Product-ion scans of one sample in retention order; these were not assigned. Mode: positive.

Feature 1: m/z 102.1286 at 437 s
strong (>30%): 60.047 102.128
medium (5-30%): 60.083
weak (<5%): 84.081 58.068 61.067 74.097 57.072

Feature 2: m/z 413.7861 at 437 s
strong (>30%): 321.207
medium (5-30%): 413.784 323.235 322.207
weak (<5%): 88.113 339.210 322.226 302.160 193.133 323.217 163.012 339.229

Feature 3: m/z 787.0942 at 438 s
strong (>30%): 184.073
medium (5-30%): 185.076
weak (<5%): 768.646 125.000 186.077 784.141 769.659 86.097

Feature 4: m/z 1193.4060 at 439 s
strong (>30%): 810.599 788.618 833.651 1193.420
medium (5-30%): 811.657 811.591 834.667 774.566 666.647 807.639 834.628 785.654 184.072 786.644 812.690 789.592 811.687 808.636

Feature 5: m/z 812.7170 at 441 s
strong (>30%): 184.073 185.075
medium (5-30%): 794.661 810.077 125.000
weak (<5%): 86.098 810.600

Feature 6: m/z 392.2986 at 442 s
strong (>30%): 149.023 150.026
medium (5-30%): 167.033 280.161 168.037
weak (<5%): 279.160 71.087 262.154 113.133 121.029 57.073 114.137

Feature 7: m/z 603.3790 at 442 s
strong (>30%): 370.357 585.580 549.251
medium (5-30%): 88.109

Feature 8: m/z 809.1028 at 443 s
strong (>30%): 184.072 750.561 626.581
medium (5-30%): 749.570 749.535 750.500 625.516 625.549 626.525 625.578 750.481 185.074 748.538 785.634 627.543 784.566 780.562 626.494

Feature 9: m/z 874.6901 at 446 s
strong (>30%): 816.634
medium (5-30%): 184.071 815.633
weak (<5%): 787.593 185.076

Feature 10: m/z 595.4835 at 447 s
strong (>30%): 595.487 577.568
medium (5-30%): 577.595 317.112 264.262 265.277 59.064 282.282
weak (<5%): 559.556 252.279 559.588 283.281

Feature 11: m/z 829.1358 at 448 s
strong (>30%): 821.650 829.128 184.074
medium (5-30%): 822.656 769.560 795.650 638.589 762.587 770.467 762.559 795.623 777.540 824.631 770.546
weak (<5%): 736.579 646.479 653.548 822.626

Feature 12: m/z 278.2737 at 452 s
strong (>30%): 149.023
medium (5-30%): 205.086
weak (<5%): 121.029 158.011

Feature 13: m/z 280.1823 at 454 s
strong (>30%): 149.023 150.026
medium (5-30%): 206.089 205.085 121.028
weak (<5%): 122.032 93.035

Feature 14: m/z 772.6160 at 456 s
strong (>30%): 772.614
medium (5-30%): 631.563 184.073
weak (<5%): 770.169

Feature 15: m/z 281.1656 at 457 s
strong (>30%): 151.028 150.026 149.023
medium (5-30%): 281.164 207.090 206.088
weak (<5%): 205.084 122.032 121.029 123.036 127.089 239.153

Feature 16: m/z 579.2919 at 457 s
strong (>30%): 301.140
medium (5-30%): 579.292

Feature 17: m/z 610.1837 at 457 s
strong (>30%): 575.501 610.181 313.273 337.273
medium (5-30%): 355.071 339.289 593.513 311.256 281.052
weak (<5%): 221.082 267.000 263.233 400.981 415.036 331.287 489.061 592.580 147.069

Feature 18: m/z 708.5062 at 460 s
strong (>30%): 708.508 663.449
medium (5-30%): 607.391 495.256 551.318 567.551
weak (<5%): 567.577 593.500 667.223 667.250 575.500 439.197 652.402 411.310 706.236 706.342 565.529 383.138

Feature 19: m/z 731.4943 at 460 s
strong (>30%): 731.486 590.557 339.289 340.292 368.326
medium (5-30%): 367.318 393.290 392.292 365.266 590.588 364.262 713.561 184.071 589.554 184.081 463.314 69.049
weak (<5%): 663.462

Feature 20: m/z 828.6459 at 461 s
strong (>30%): 828.647
medium (5-30%): 666.639 184.072
weak (<5%): 648.633 769.505 813.676 769.468 648.609 821.699 769.565 687.582 770.588 820.690 768.519 770.631 282.279 810.686 264.266

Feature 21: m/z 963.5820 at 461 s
strong (>30%): 685.436 963.590
medium (5-30%): 301.142 756.530
weak (<5%): 928.705 604.590 848.645 859.679 903.646 835.651 946.740 809.659 835.682 813.676 903.542 876.661 859.626 946.672

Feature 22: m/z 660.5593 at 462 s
strong (>30%): 339.288 660.554 643.523
medium (5-30%): 361.274 625.501 287.234 269.223 313.262
weak (<5%): 643.557 203.177 337.274 265.249 171.124 625.526 119.087 658.438 369.363 357.311

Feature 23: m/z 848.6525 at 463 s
strong (>30%): 848.655 790.630
medium (5-30%): 184.073
weak (<5%): 789.677

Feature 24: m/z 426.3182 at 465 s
strong (>30%): 426.317
medium (5-30%): 417.314 162.945 264.269
weak (<5%): 222.018 184.075 118.920 417.818 404.325 307.210 136.929 396.327 411.315 370.248 396.806 93.070 401.179 409.410

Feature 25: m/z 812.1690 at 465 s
strong (>30%): 810.652 809.648 184.073 787.667 753.546 788.668 812.160 629.546
medium (5-30%): 752.575 750.575 751.580 777.596 628.587 776.592 653.602 626.583 607.564 627.584

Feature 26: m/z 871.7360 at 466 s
strong (>30%): 813.682
medium (5-30%): 871.735 184.073
weak (<5%): 811.652

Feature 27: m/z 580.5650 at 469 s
strong (>30%): 301.140 302.144 562.553
medium (5-30%): 369.354 264.265 563.462
weak (<5%): 250.253 544.548 517.464 292.302 300.188 517.437 413.272 301.195 563.413 563.590 303.147 303.193

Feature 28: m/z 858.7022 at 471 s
strong (>30%): 800.649 858.703
medium (5-30%): 696.650 184.073
weak (<5%): 678.638 799.529 675.526 820.542 755.551 793.562 835.661 824.549 717.611 823.659 809.651 799.567

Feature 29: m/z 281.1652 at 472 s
strong (>30%): 151.028 150.026 149.023
medium (5-30%): 281.165 207.093 206.088
weak (<5%): 121.028 122.031 205.087 123.033 93.034 151.082

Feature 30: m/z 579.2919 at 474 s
strong (>30%): 301.141
medium (5-30%): 579.292

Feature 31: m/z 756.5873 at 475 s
strong (>30%): 756.583
medium (5-30%): 337.273 420.322 615.567
weak (<5%): 369.356 460.282 738.599 335.324 184.073 370.356 576.586 721.598 739.593 698.568

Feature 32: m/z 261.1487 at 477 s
strong (>30%): 98.977 159.004 160.045
medium (5-30%): 244.130 201.065 99.979 59.060

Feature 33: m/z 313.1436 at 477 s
strong (>30%): 149.021 91.055 313.147
medium (5-30%): 205.085 253.220
weak (<5%): 239.065 226.983 150.020 65.038 88.109 105.030 183.059

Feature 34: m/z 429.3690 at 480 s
strong (>30%): 429.372
medium (5-30%): 165.090
weak (<5%): 163.113 191.104 205.119 383.349 149.096 303.228 219.132 137.096 177.088 411.367 341.035 175.113 247.173 411.341 205.137 215.141

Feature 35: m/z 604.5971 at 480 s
strong (>30%): 604.597
medium (5-30%): 195.122 264.268 563.434 282.283
weak (<5%): 391.337 252.272 391.358 264.297 263.165 586.590 574.611 340.353 563.414 133.087 335.165

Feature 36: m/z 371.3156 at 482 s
strong (>30%): 268.977 59.063
medium (5-30%): 129.054 166.952 371.319 354.342 268.258 111.046 266.979 355.199 147.068 88.113 148.119 147.110 136.115 121.104 119.088 194.952

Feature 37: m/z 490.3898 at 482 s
strong (>30%): 490.385 100.113 430.376
medium (5-30%): 473.393 429.362
weak (<5%): 455.346 189.099 165.094 304.291 83.091 212.098 166.089 83.098

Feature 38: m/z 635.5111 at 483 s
strong (>30%): 635.514
medium (5-30%): 488.426 428.368 487.413 546.482 59.063
weak (<5%): 489.410 503.407 545.471 427.348 618.436 431.354 445.366 165.091 487.450 443.359 205.123 488.451

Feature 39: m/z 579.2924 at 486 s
strong (>30%): 301.141
medium (5-30%): 579.286

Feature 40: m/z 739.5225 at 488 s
strong (>30%): 739.520 370.352
medium (5-30%): 369.350 704.567 371.181
weak (<5%): 335.223 722.569 722.550 722.594 257.228 317.225 737.236 135.118 368.343 367.339 336.228 686.542 704.595

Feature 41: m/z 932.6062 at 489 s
strong (>30%): 219.172 876.552 255.135 311.201 820.461
medium (5-30%): 850.681 820.486 850.666 820.525 850.635 825.658 199.071 88.115 874.682 845.422 837.672 655.581 614.360

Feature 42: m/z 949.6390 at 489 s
strong (>30%): 949.637
medium (5-30%): 219.173 876.545 932.611 820.492
weak (<5%): 255.137 311.200 764.422 889.610 838.669 658.391 367.259 602.332 764.452 199.075 714.464 764.393 889.588

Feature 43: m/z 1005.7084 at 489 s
strong (>30%): 1005.705
medium (5-30%): 932.609 876.551 311.199 219.175 820.481
weak (<5%): 255.138 423.327 764.419 367.266 943.627 988.693 945.558 838.689 988.747 820.524 199.072 614.340

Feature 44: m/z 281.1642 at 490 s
strong (>30%): 151.028 150.026 149.023
medium (5-30%): 281.165 207.091 206.089
weak (<5%): 205.085 121.029 123.033 122.033 93.034 65.042

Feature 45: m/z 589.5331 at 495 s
strong (>30%): 589.530
medium (5-30%): 59.063 221.113
weak (<5%): 311.146 198.161 370.360 311.182 199.119 311.267 413.263

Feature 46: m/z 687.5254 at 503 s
strong (>30%): 687.532
medium (5-30%): 392.288 391.284 149.023 279.160
weak (<5%): 319.188 280.164 167.035 205.085 150.026 670.614 369.352 409.315 206.092 636.384 262.152 606.623

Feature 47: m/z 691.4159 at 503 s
strong (>30%): 413.267 691.416 301.141

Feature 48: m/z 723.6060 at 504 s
strong (>30%): 723.601 663.453
medium (5-30%): 370.355 59.063 369.353 607.391 282.280
weak (<5%): 664.463 721.262 355.200 608.578 551.337 688.559 670.555 495.266 706.518 283.277 706.491

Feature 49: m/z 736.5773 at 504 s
strong (>30%): 736.579 369.351
medium (5-30%): 701.568 719.572
weak (<5%): 683.544 718.584 431.280 719.532 333.207 351.217 315.196 179.000 413.270 243.207 701.614 618.186 74.097 161.131

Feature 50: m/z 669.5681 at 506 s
strong (>30%): 59.062 616.174 651.632 369.361 634.597 633.635 413.264
medium (5-30%): 445.372 279.149 279.090 247.244 413.245 606.621

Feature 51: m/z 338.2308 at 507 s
strong (>30%): 59.063
medium (5-30%): 60.065 60.083 279.156
weak (<5%): 205.078 84.082 321.258 321.321 321.197 255.130 202.046 246.186 88.118 88.114 165.110 237.165 102.126

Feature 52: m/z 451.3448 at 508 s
strong (>30%): 451.344 59.062
medium (5-30%): 60.067 173.083 350.349
weak (<5%): 301.145 88.115 308.961 60.082 102.132 301.130 102.124

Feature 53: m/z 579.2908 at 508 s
strong (>30%): 301.141
medium (5-30%): 579.288

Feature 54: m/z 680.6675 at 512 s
strong (>30%): 680.664 663.450
medium (5-30%): 607.389 59.063 551.328 495.261
weak (<5%): 604.601 369.349 439.202 662.638 622.613 264.269 663.567

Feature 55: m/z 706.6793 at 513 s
strong (>30%): 706.675
medium (5-30%): 370.354 369.347 59.063
weak (<5%): 688.573 337.237 630.629 319.230 371.358 591.571 689.594 302.225 689.551 671.593 301.218 161.135 629.510 320.219

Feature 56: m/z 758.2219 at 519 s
strong (>30%): 758.218
medium (5-30%): 184.073 281.050 503.110 429.088
weak (<5%): 341.017 355.069 415.036 221.083 369.354 147.064 207.035 326.962 741.538 295.102

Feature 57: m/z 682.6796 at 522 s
strong (>30%): 682.681 665.458
medium (5-30%): 609.397 59.063 553.332 369.352 497.272
weak (<5%): 552.331 496.267 370.355 608.392 665.601 184.073 371.357 619.626 664.459 441.211 624.632

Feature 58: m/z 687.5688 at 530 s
strong (>30%): 687.569
medium (5-30%): 392.288 369.351 391.284 279.159 149.023 280.162
weak (<5%): 319.229 205.086 167.035 150.027 669.559 409.314 206.088 261.148 161.133 408.312 301.214

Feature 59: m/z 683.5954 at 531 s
strong (>30%): 683.599
medium (5-30%): 427.355 445.369 665.666 666.464 165.091 579.534
weak (<5%): 203.106 413.271 384.321 370.352 177.090 466.398 522.470 383.314 189.091 231.138 245.156

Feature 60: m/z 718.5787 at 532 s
strong (>30%): 369.352 616.177
medium (5-30%): 701.556 683.601 333.205 617.170 427.356 683.581 445.374
weak (<5%): 603.533 184.072 243.215 165.092 445.355 658.152 259.243 315.188 175.145

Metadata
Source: Mus musculus
This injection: time: 16 weeks of age; material: plasma; treatment: high-fat diet; strain: C57BL/6
Data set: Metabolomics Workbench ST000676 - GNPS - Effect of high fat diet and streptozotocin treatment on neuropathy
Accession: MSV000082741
